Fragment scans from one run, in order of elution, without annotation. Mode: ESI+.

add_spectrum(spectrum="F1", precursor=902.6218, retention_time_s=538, ms2=[(902.6260,100),(309.2773,14),(900.0954,12),(898.5689,12),(900.6315,11),(899.6652,9),(899.5977,9),(900.1497,8),(824.5319,8),(899.5476,8),(899.1239,7),(417.2635,7),(887.8137,6),(365.2032,6),(403.2296,6),(832.5491,6),(117.0904,6),(320.8022,6),(890.0258,6),(900.4872,5),(901.1040,5),(121.1091,5),(310.2972,5),(896.5945,5),(899.7492,5),(196.1350,5),(349.1112,5),(447.2944,5),(803.0244,5),(814.6386,5),(173.0863,5),(407.2106,5),(894.8964,5),(261.1288,5),(285.1609,5),(681.4787,5)])

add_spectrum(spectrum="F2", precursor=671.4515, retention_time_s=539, ms2=[(671.4517,100),(309.2807,27),(173.1532,24),(117.0904,22),(669.9368,14),(669.5109,13),(668.9497,12),(307.2638,11),(417.2742,10),(115.1095,9),(135.1190,9),(669.4424,9),(283.2669,9),(158.9661,9),(389.1434,9),(554.3470,8),(654.4833,8),(313.2814,8),(465.3518,8),(586.3199,8),(331.1855,7),(393.2191,7),(493.2546,7),(127.1417,7),(197.1819,7),(218.0884,7),(308.2591,7),(263.2407,7),(249.2188,6),(612.3611,6),(115.0746,6),(256.1904,6),(470.8326,6),(511.5073,6),(395.3587,6),(531.3683,6)])

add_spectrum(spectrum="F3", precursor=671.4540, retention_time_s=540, ms2=[(671.4509,100),(117.0915,23),(669.4382,19),(309.2801,18),(307.2600,13),(233.1825,11),(668.4531,10),(133.0851,9),(240.1612,9),(631.0809,9),(283.2613,8),(175.1466,7),(668.5975,7),(669.9080,7),(108.0822,7),(591.9819,7),(657.4451,7),(115.1168,6),(236.1759,6),(387.7419,6),(410.2327,6),(667.4333,6),(669.0977,6),(153.0906,6),(431.0879,6),(527.3210,6),(423.7834,5),(564.3387,5),(659.4435,5),(291.2111,5)])

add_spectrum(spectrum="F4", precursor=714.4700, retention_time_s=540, ms2=[(714.4667,100),(712.4901,34),(711.5342,22),(309.2805,18),(307.2647,13),(165.1215,12),(525.8364,12),(455.3217,11),(711.9843,11),(215.1330,10),(302.2077,10),(323.2599,10),(710.9603,10),(239.9091,9),(682.1068,9),(279.2343,9),(101.0517,8),(249.2419,8),(137.1076,8),(254.1682,8),(380.2500,8),(185.1390,8),(245.2265,8),(309.2497,8),(325.2341,8),(546.4192,8),(531.4010,7),(627.8896,7),(154.0526,7),(234.1719,7),(419.2228,7),(437.7750,7),(681.3287,7),(695.9759,7)])

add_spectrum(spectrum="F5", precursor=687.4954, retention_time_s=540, ms2=[(214.1552,100),(243.1768,47),(173.1528,42),(115.1113,38),(685.4955,35),(272.1960,34),(81.0307,26),(231.1976,26),(301.2150,25),(311.2178,23),(117.0879,23),(685.5645,18),(309.2757,17),(233.1719,15),(185.1414,14),(684.9764,13),(307.2666,12),(685.9373,12),(429.2759,12),(101.0991,11),(323.2665,11),(185.0869,10),(277.1167,10),(289.2410,10),(544.3883,9),(302.2202,9),(545.3596,8),(101.0627,8),(85.1033,8),(271.2245,8),(447.3575,8),(553.2551,8),(683.5316,8),(308.2881,7),(685.4186,7)])

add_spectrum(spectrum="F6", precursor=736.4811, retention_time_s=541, ms2=[(736.4834,100),(309.2744,29),(133.0866,14),(734.4568,13),(733.5256,11),(734.5089,10),(734.5551,10),(732.5151,9),(732.4704,8),(323.2580,7),(277.1646,6),(727.4999,6),(310.2769,6),(595.5853,6),(121.0893,6),(670.4452,6),(734.8405,6),(174.1438,5),(233.1680,5),(436.3170,5),(183.1050,5),(695.9882,5),(721.4702,5),(731.3197,5),(377.2202,5),(491.3268,5),(229.1581,5),(288.1796,5),(465.1947,5),(649.9669,5),(295.1086,5),(703.9597,5),(715.4236,5)])

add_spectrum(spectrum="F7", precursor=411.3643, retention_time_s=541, ms2=[(411.3664,100),(409.3759,14),(157.0999,13),(223.1662,12),(251.1271,10),(119.0850,9),(393.2712,7),(409.2766,7),(107.0621,7),(229.1545,7),(408.1183,7),(193.1281,6),(205.1230,6),(257.0443,6),(303.1915,6),(135.0797,6),(301.2454,6),(202.0525,5)])

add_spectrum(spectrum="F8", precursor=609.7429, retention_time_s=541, ms2=[(609.7447,100),(215.1483,10),(233.1317,9),(186.1215,8),(244.1812,8),(593.4949,8),(589.5176,7),(206.1443,7),(425.3913,7),(606.9163,7),(607.7734,7),(121.1000,7),(607.4599,7),(327.3314,6),(169.0484,6),(369.1649,6),(109.0415,6),(123.1152,6),(81.0717,6),(385.2928,6),(212.1546,5),(349.1952,5),(385.1889,5),(607.3427,5),(196.0601,5),(341.0580,5),(570.5038,5),(583.8937,5),(607.5128,5)])

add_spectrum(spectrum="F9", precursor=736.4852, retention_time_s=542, ms2=[(736.4780,100),(733.5085,20),(323.2611,15),(309.2787,14),(734.5432,8),(734.4921,8),(733.5786,7),(689.1848,7),(95.0830,7),(367.3616,6),(716.4702,6),(734.2061,6),(450.2404,5),(483.2703,5),(245.2345,5),(648.7644,5),(311.2857,5),(437.2995,5),(243.2092,4),(310.2395,4),(560.4985,4),(90.0540,4),(109.0977,4),(534.9283,4),(685.4442,4),(733.9968,4),(158.1346,4),(409.2619,4),(684.9744,4),(238.0812,4),(175.1366,4)])

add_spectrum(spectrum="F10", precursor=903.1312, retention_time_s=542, ms2=[(903.1234,100),(901.5943,18),(901.6143,18),(900.6098,8),(817.0306,7),(898.6559,7),(752.0070,6),(900.1279,6),(823.0470,5),(544.3015,5),(822.5211,5),(899.5925,5),(874.5838,5),(899.6395,5),(239.0978,4),(531.3505,4),(840.3765,4),(883.5042,4),(821.0596,4),(901.1476,4),(233.1770,4),(518.3133,4),(736.4735,4),(865.0853,4),(901.0746,4),(374.2182,4),(833.5500,4),(877.9670,4),(900.2819,4),(314.1292,4),(466.7588,4),(620.3829,4),(680.4704,4),(815.6036,4),(175.1122,3),(373.0695,3)])

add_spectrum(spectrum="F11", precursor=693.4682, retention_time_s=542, ms2=[(693.4642,100),(309.2781,23),(691.4897,16),(690.5402,11),(175.1370,10),(307.2613,10),(690.7739,8),(217.1055,8),(488.9558,8),(575.3474,7),(205.1620,6),(570.7236,6),(650.3818,6),(207.1021,6),(277.2211,6),(396.8280,6),(512.9413,6),(115.0553,6),(115.1161,6),(179.0726,6),(311.3005,5),(323.2985,5),(690.9680,5),(535.3961,5),(147.1292,5),(323.2598,5),(423.2392,5),(663.9344,5)])

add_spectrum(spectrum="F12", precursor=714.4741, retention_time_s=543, ms2=[(714.4714,100),(214.1574,27),(243.1788,23),(711.5817,19),(309.2779,17),(712.4379,16),(657.5392,11),(115.1145,10),(157.1194,10),(323.2584,9),(660.7859,8),(233.2296,8),(307.2673,8),(712.5456,8),(401.7818,8),(701.0106,8),(313.2001,8),(561.7003,8),(173.1503,7),(467.8274,7),(197.0859,7),(311.2230,7),(459.7932,7),(484.8505,7),(710.5620,7),(216.7986,7),(499.2795,7),(695.4825,6),(712.4861,6),(315.1565,6),(391.3162,6),(87.0457,6)])

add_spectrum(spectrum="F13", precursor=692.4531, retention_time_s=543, ms2=[(692.4573,100),(689.5366,26),(688.7610,22),(309.2735,22),(690.4791,20),(689.9603,18),(673.6631,17),(323.2543,16),(233.1861,16),(283.2513,16),(247.1870,12),(373.2273,12),(196.1828,12),(308.2327,12),(285.2661,11),(119.0848,11),(403.7474,11),(443.3391,11),(671.5777,11),(175.1279,10),(278.1841,10),(311.2936,10),(343.1801,10),(123.0525,10),(208.9239,10),(312.3011,10),(358.8240,10),(526.6849,9),(689.0880,9),(109.1029,9),(135.1177,9)])

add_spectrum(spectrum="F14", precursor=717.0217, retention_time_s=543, ms2=[(715.4767,100),(714.9770,68),(714.4735,50),(309.2813,18),(185.1397,9),(371.2336,8),(214.1535,8),(243.1783,8),(311.2878,7),(81.0330,6),(409.3428,6),(99.0820,6),(323.2627,5),(272.1947,5),(117.0895,5),(301.2211,5),(175.1406,4),(247.8378,4),(133.1082,4),(115.1133,4),(225.1536,4),(231.1933,4),(713.7857,4),(127.1106,4),(177.1193,4),(216.1640,4),(419.0832,4),(233.1734,4),(283.2611,4),(658.7958,4),(712.6368,4),(301.7153,3),(393.2878,3)])

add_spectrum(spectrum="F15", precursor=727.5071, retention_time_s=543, ms2=[(727.5067,100),(725.5264,16),(724.2534,9),(723.9959,8),(724.9876,8),(309.2729,6),(323.2517,6),(725.4758,6),(115.1108,5),(725.9638,4),(214.1554,4),(725.2535,3),(724.4763,3),(487.3159,3),(173.1564,3),(186.1286,3),(720.2294,2),(688.6832,2),(218.1118,2),(358.2337,2),(538.3786,2),(178.0924,2),(279.2405,2),(115.0728,2),(265.2536,2),(341.1996,2),(188.9055,2),(283.2628,2),(724.5343,2),(133.0848,2),(485.1993,2),(491.9869,2)])

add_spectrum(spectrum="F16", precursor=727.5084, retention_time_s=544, ms2=[(727.5079,100),(725.5258,10),(725.0342,7),(724.4943,7),(724.2474,4),(723.9729,4),(725.9968,4),(309.2728,3),(723.4714,3),(323.2599,3),(725.4549,3),(724.7606,2),(725.1350,2),(324.2568,2),(415.9411,2),(469.2876,2),(115.1215,2),(725.2864,2),(641.4210,2),(717.0160,2),(470.2593,2),(698.4849,2),(672.7642,2),(301.7230,2),(214.1519,2),(386.9693,2),(584.3645,2),(697.0219,2),(224.1218,2),(338.7149,2),(612.4182,2),(272.2082,1),(344.8897,1),(720.6879,1),(724.9555,1)])

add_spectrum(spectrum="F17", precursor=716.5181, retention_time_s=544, ms2=[(714.4704,100),(214.1553,85),(714.9724,83),(185.1365,36),(309.2827,29),(713.4806,20),(81.0310,19),(713.5253,15),(115.1138,14),(301.2174,14),(175.1396,13),(712.9710,13),(101.0983,13),(601.4256,12),(117.0905,12),(429.2888,12),(371.2469,11),(243.1737,11),(272.1932,10),(177.1119,10),(323.2571,10),(294.1918,10),(425.2985,10),(174.1597,9),(204.1544,9),(651.4263,9),(348.2281,9),(165.1398,8),(231.1993,8),(123.1223,8),(194.1413,8),(335.2237,8),(525.3440,8),(626.3996,8),(206.9984,8),(321.2498,8)])

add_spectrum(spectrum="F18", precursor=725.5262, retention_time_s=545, ms2=[(725.5367,100),(722.4891,64),(117.0891,48),(723.4910,43),(723.9701,42),(309.2723,40),(721.9893,39),(724.0028,37),(243.2110,32),(546.5375,32),(694.4573,32),(471.2792,29),(723.5801,29),(89.0611,28),(667.9719,27),(670.9886,26),(381.3008,25),(215.1369,24),(721.5143,24),(151.0743,23),(214.1526,23),(108.0910,23),(267.1738,23),(520.5601,23),(283.2591,22),(495.3228,22),(610.3912,22),(211.1718,21),(625.4434,21),(720.1896,21)])

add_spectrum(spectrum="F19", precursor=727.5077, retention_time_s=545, ms2=[(727.5082,100),(725.0257,9),(725.5305,6),(724.4915,4),(173.1524,2),(214.1655,2),(724.2569,2),(717.0351,2),(724.7423,2),(309.2822,2),(335.7782,2),(724.0272,2),(724.9714,1),(312.1353,1),(308.7304,1),(272.1978,1),(498.3047,1),(272.7094,1),(671.2867,1),(606.3719,1),(262.2550,1),(336.9608,1),(427.2945,1)])

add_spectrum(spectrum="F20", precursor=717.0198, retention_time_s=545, ms2=[(715.4737,100),(714.4703,93),(714.9722,85),(173.1523,60),(214.1551,56),(243.1756,50),(115.1102,31),(81.0328,23),(185.1379,23),(272.7029,19),(231.1933,18),(117.0899,18),(309.2767,16),(272.1945,15),(233.1733,14),(186.1287,13),(215.1452,12),(369.2614,12),(429.2779,11),(197.1450,10),(621.4216,10),(437.2330,10),(712.9810,10),(186.1473,10),(462.2869,10),(103.1042,9),(303.2773,9),(101.0975,9),(310.2736,9),(614.9044,9),(157.0993,9),(389.2346,9),(123.0400,8),(145.1231,8),(133.1049,8),(371.2881,8)])

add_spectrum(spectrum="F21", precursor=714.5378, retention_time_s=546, ms2=[(173.1523,100),(243.1745,85),(115.1127,85),(214.1564,79),(185.1312,51),(711.4938,34),(117.0924,34),(244.1712,33),(429.2689,31),(309.2777,30),(81.0305,28),(272.1961,27),(301.2160,26),(272.7065,24),(233.1812,22),(231.1922,19),(485.3455,18),(157.1236,17),(301.7202,16),(369.2673,16),(283.2717,15),(711.8139,15),(712.5134,15),(330.7447,13),(712.4644,13),(311.2135,13),(475.3582,13),(273.1988,12),(323.2880,12),(487.3174,12),(163.0826,12),(621.4210,12),(541.4040,11),(712.9790,11)])

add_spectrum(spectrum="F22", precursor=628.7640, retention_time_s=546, ms2=[(628.7626,100),(626.9216,49),(626.4150,44),(117.0912,30),(190.9012,30),(225.0524,23),(625.0412,23),(81.0293,22),(319.1967,21),(186.1236,21),(307.2564,21),(143.0827,19),(446.7245,19),(245.9499,18),(193.1570,17),(238.0720,17),(365.1812,17),(449.7469,17),(622.9042,17),(374.7661,15),(563.3636,15),(626.5089,15),(138.1078,15),(175.1331,15),(211.1017,15),(221.1501,15),(401.1985,15),(409.7773,15),(325.0340,14),(185.1136,13),(204.9516,13),(625.9239,13),(626.4771,13)])

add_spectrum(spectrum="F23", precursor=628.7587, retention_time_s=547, ms2=[(628.7642,100),(117.0964,13),(557.2744,12),(309.2855,12),(626.3978,11),(315.2384,11),(603.4123,10),(416.4169,10),(455.3272,10),(193.1608,10),(117.0700,9),(393.2519,9),(453.7180,9),(211.1020,8),(241.0247,8),(265.2605,8),(107.0819,8),(190.8990,8),(350.3055,8),(554.3699,8),(291.2625,7),(418.2173,7),(421.3558,7),(441.1392,7),(494.2393,7),(495.7625,7),(80.9430,7),(442.1746,7),(133.0870,7),(609.5250,7)])

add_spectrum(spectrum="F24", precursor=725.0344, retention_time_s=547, ms2=[(725.0264,100),(723.4882,68),(721.9865,42),(262.2559,33),(721.5356,33),(722.7736,31),(133.0920,29),(272.1940,28),(243.1798,26),(723.0120,26),(205.1626,25),(342.7241,25),(469.2905,25),(691.9987,24),(117.0956,23),(173.1572,23),(309.2837,23),(329.1990,23),(569.3785,22),(680.4504,22),(221.1307,21),(247.2327,21),(686.4476,21),(721.4664,21),(85.1013,21),(199.1340,21),(311.2845,21)])

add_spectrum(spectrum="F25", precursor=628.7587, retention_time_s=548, ms2=[(628.7627,100),(626.4343,29),(117.0901,10),(625.3374,10),(319.1857,9),(237.1851,8),(258.1612,8),(159.1144,7),(321.1665,7),(504.3223,7),(208.9154,7),(228.9076,7),(625.4880,7),(157.1061,6),(174.9870,6),(313.2034,6),(367.3531,6),(372.2009,6),(625.4610,6),(626.4951,6),(627.2538,6),(307.2686,6),(544.3758,6),(175.0457,6),(261.2264,6),(508.1903,6),(118.0962,6),(303.1819,6),(126.0803,5)])

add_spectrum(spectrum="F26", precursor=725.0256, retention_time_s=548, ms2=[(721.4979,100),(722.4807,87),(723.4733,72),(243.1771,58),(310.2883,50),(722.9921,35),(272.1855,34),(721.8468,27),(723.3889,26),(187.1313,25),(244.1635,23),(306.3191,23),(447.2661,23),(233.1842,23),(632.0746,23),(639.4286,23),(723.3083,23),(237.1787,22),(351.1240,22),(545.3658,21)])

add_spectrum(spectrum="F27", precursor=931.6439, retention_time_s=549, ms2=[(931.6434,100),(928.6110,15),(927.9006,15),(849.0616,14),(929.6635,12),(849.5782,11),(929.1533,10),(899.5766,9),(929.5997,8),(433.2745,8),(929.2777,8),(847.5685,8),(918.9541,8),(927.6493,8),(175.1322,8),(848.0983,8),(848.5485,8),(930.1183,8),(206.0648,7),(284.2688,7),(615.3868,7),(882.6428,7),(87.0446,7),(415.3864,7),(768.5133,7),(834.1373,7),(359.1755,7),(492.8394,7),(923.1839,6),(222.1312,6),(566.6702,6),(645.4750,6),(766.0113,6),(150.1342,6),(179.0684,6),(214.1661,6)])

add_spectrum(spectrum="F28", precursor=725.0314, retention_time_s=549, ms2=[(722.9868,100),(721.4515,77),(243.1742,67),(95.0858,63),(664.4647,59),(231.1992,54),(173.1522,53),(723.4659,53),(721.9985,50),(244.1787,45),(547.3311,45),(267.2061,44),(722.5284,42),(214.1597,41),(719.0306,41),(722.3691,41),(722.5641,41),(272.1960,40),(289.2415,38),(328.3325,38),(153.0541,37),(642.4154,37)])

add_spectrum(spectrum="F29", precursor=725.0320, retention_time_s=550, ms2=[(723.4734,100),(723.5040,93),(721.5080,80),(725.0294,64),(722.4846,52),(215.1386,47),(311.2973,47),(721.4623,47),(310.2108,41),(260.2210,37),(421.3926,37),(720.2477,37),(214.1592,36),(623.3795,36),(272.2064,33),(544.9258,33),(722.1490,33),(584.3990,32),(101.0987,31),(193.1368,31),(307.2716,31),(487.2628,31),(617.3607,31),(648.1436,31),(699.6741,31),(537.3442,30),(720.5907,30)])

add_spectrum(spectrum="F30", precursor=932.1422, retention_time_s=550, ms2=[(932.1449,100),(930.6325,26),(929.6774,17),(848.0587,14),(117.0915,11),(849.5708,10),(847.5515,9),(847.0347,8),(848.5360,8),(928.6721,7),(929.5816,7),(847.9858,6),(930.4997,6),(768.4872,6),(664.3999,6),(815.6021,6),(929.1886,5),(310.2752,5),(928.5306,5),(236.1071,5),(812.4954,5),(845.6050,5),(880.5004,5),(930.2063,5),(93.0726,5),(121.0673,5),(279.1169,5),(503.8982,4),(603.0082,4),(769.9728,4),(870.5837,4),(293.2066,4),(595.2995,4),(850.6992,4),(185.1236,4),(666.9157,4)])

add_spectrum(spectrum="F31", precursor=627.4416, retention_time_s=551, ms2=[(624.0400,100),(625.0358,49),(215.1448,34),(248.9261,31),(625.9304,25),(625.4866,23),(625.3197,22),(335.9322,20),(174.1259,19),(190.9007,19),(555.3788,19),(157.0997,17),(624.6245,17),(481.3113,17),(267.2032,16),(624.9437,16),(141.0902,15),(354.2144,15),(516.8330,15),(543.0144,15),(352.9646,14),(559.0109,14),(218.1206,14),(245.9116,14),(386.2359,14),(554.8779,14),(496.0120,13),(161.1331,12),(416.9689,12),(488.3226,12)])

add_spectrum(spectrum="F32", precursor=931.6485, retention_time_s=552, ms2=[(931.6371,100),(848.0670,16),(927.6323,10),(929.0571,9),(929.5911,9),(850.0219,8),(455.6797,8),(930.0712,8),(848.5698,8),(749.8516,7),(309.2766,7),(929.6808,7),(427.1214,6),(847.0428,6),(308.2668,5),(330.2256,5),(661.3915,5),(849.0620,5),(906.3653,5),(847.5586,5),(909.5091,5),(241.1028,5),(331.2165,5),(570.7097,5),(899.5574,5),(604.2754,5),(929.2463,5),(87.0441,5),(259.0401,5),(283.2607,5),(300.2975,5),(461.7229,5),(595.1154,5),(860.5499,5),(861.4349,5),(929.1572,5)])

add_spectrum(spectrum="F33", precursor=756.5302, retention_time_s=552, ms2=[(756.5268,100),(754.4919,34),(754.5386,32),(753.5213,30),(699.4715,19),(753.4809,18),(269.1809,17),(596.2632,15),(728.4997,15),(497.3218,14),(754.0089,14),(184.8918,14),(688.5146,14),(701.1186,14),(273.1448,13),(443.2944,13),(575.8112,13),(185.0040,13),(752.9865,12),(267.1194,12),(270.2148,12),(712.9855,12),(726.9815,12),(753.1487,12),(237.1059,11),(423.3571,11),(120.0937,11),(321.1926,11),(411.3505,11),(754.6241,11)])

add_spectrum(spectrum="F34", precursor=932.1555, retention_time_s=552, ms2=[(932.1495,100),(929.6753,13),(848.0590,11),(928.5748,9),(845.5814,8),(930.1270,8),(442.3529,7),(893.5027,6),(869.6024,6),(307.2101,6),(768.5857,6),(765.7158,6),(565.8017,6),(849.0511,6),(850.3797,6),(189.1358,5),(782.5273,5),(817.5217,5),(846.5897,5),(847.0835,5),(847.5516,5),(854.0729,5),(871.0384,5),(763.0724,5),(815.5464,5),(325.2744,5),(913.0364,5),(927.6060,5),(197.1086,4),(265.1003,4),(309.2610,4),(585.0453,4),(629.4016,4),(824.9074,4),(851.5229,4),(765.6061,4)])

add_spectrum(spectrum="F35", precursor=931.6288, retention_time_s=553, ms2=[(927.6597,100),(928.5977,96),(929.6577,80),(929.7112,73),(848.0554,70),(928.1780,68),(847.5455,63),(929.1620,56),(846.5450,55),(215.1311,54),(846.0696,54),(928.1106,54),(930.1028,54),(847.0013,47),(311.2915,45),(752.1631,45),(750.6630,44),(843.5455,44),(851.5423,44),(319.1601,42),(572.4836,42),(625.4592,42),(768.0074,42),(774.9781,42),(273.1828,41),(417.2638,41),(682.4822,41),(844.0654,41),(883.5801,41),(255.1544,39),(842.4347,39),(849.0658,39),(639.3721,38),(702.4639,38),(770.0202,38),(103.0534,37)])

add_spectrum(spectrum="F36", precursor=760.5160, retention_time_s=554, ms2=[(757.0316,100),(756.5268,44),(757.5273,37),(758.0443,23),(760.5159,14),(758.5262,8),(758.9714,5),(325.2838,4),(157.1180,4),(93.0682,4),(221.1357,3),(309.2842,3),(398.7790,3),(758.2512,3),(758.4103,3),(203.1751,3),(501.3360,3),(591.3675,3),(185.1466,3),(680.4818,3),(311.2960,3),(509.3096,3),(721.6760,3),(609.3886,3),(757.4078,3),(407.0312,3),(156.0743,2),(313.1335,2),(395.3913,2),(596.3674,2),(739.3727,2),(756.0628,2)])

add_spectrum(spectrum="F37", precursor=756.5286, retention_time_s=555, ms2=[(756.5308,100),(753.9808,6),(753.4726,6),(754.0566,6),(754.5844,5),(753.5876,5),(289.2343,4),(309.2823,4),(504.3196,3),(339.2237,3),(173.1528,3),(380.2875,3),(655.3893,3),(754.4673,3),(747.7288,3),(113.1045,3),(396.3702,2),(673.9645,2),(165.1291,2),(746.0530,2),(231.1894,2),(503.3035,2),(537.2997,2),(752.4492,2),(752.9818,2),(730.4163,2)])

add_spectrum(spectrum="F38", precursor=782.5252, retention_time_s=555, ms2=[(782.5283,100),(309.2782,31),(117.0912,23),(311.2994,23),(779.5377,19),(778.5318,18),(779.4958,18),(779.0429,16),(780.5093,16),(608.4108,16),(737.9949,15),(778.9879,13),(780.5894,13),(313.1876,12),(201.1838,12),(407.2849,11),(501.2774,11),(777.8250,10),(780.4669,10),(664.4833,10),(137.1057,10),(502.3199,10),(781.0059,10),(89.0609,9),(389.2511,9),(419.3130,9),(189.1301,9),(296.8054,9),(588.3553,9),(206.1379,9),(247.2065,9),(281.2603,9),(413.2595,9),(565.8223,9),(755.5038,9),(765.7443,9)])

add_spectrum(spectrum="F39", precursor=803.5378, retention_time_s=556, ms2=[(803.5309,100),(800.5332,23),(307.2629,22),(309.2835,20),(801.5715,18),(800.6268,18),(175.1413,17),(312.2732,16),(801.0134,11),(800.0162,11),(283.2723,11),(800.1723,10),(299.7017,10),(311.2657,10),(794.0309,10),(227.1390,9),(237.1272,9),(726.0085,9),(799.5789,9),(126.1055,9),(635.4449,9),(715.4732,9),(743.5398,9),(757.1672,9),(151.0704,9),(737.9976,9),(633.4438,8),(638.3848,8),(755.2144,8),(277.1806,7),(612.8029,7),(735.4875,7),(796.5265,7),(799.8024,7),(800.0758,7),(517.2706,7)])

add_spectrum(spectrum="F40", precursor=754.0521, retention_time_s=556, ms2=[(754.0425,100),(133.0893,65),(311.2870,60),(713.3161,57),(277.2204,56),(752.4902,55),(750.5848,52),(750.8420,52),(309.2806,51),(746.0399,49),(310.2798,45),(340.2016,44),(747.9616,44),(748.6713,44),(293.1719,43),(304.1507,43),(751.3781,43),(751.5020,43),(97.0661,41),(369.2612,41),(751.8525,41),(233.1231,39),(272.2700,39),(416.7564,39),(583.4395,39),(151.1098,37),(751.5386,37),(751.6002,37)])
